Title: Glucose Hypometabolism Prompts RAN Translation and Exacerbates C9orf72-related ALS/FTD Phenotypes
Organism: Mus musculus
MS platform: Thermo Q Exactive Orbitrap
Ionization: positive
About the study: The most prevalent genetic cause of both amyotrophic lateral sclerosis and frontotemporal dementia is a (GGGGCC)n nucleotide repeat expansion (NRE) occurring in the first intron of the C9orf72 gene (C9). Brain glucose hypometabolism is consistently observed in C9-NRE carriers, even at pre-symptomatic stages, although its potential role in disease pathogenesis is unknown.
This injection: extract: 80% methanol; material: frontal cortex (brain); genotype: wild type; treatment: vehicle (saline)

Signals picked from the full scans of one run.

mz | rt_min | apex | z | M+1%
444.030 | 14.47 | 1.4e6 | 1 | 11
130.159 | 14.55 | 1.6e6 | - | -
171.112 | 14.58 | 1.0e6 | - | -
147.112 | 14.95 | 1.0e7 | 1 | 0
130.086 | 14.95 | 1.8e6 | 1 | 7
148.116 | 14.95 | 7.1e5 | 1 | 2
215.015 | 15.10 | 4.1e5 | 1 | 7
83.060 | 15.34 | 1.6e6 | - | -
464.079 | 15.34 | 1.2e6 | 1 | 18
171.149 | 15.34 | 7.2e5 | - | -
175.118 | 15.41 | 3.5e7 | 1 | 7
114.091 | 15.41 | 1.5e6 | 1 | 7
176.116 | 15.47 | 4.6e5 | - | -
136.061 | 15.69 | 5.5e5 | - | -
83.060 | 15.82 | 1.3e6 | - | -
105.042 | 16.31 | 6.8e5 | 1 | 5
112.087 | 16.42 | 6.5e5 | - | -
171.149 | 16.47 | 6.7e5 | - | -
136.061 | 16.49 | 4.6e5 | - | -
136.061 | 16.58 | 4.8e5 | - | -
128.953 | 16.69 | 4.2e5 | - | -
136.061 | 17.17 | 4.5e5 | - | -
171.149 | 17.33 | 6.7e5 | - | -
136.061 | 17.37 | 4.5e5 | - | -
163.132 | 17.51 | 5.4e6 | - | -
186.034 | 17.51 | 3.8e5 | - | -
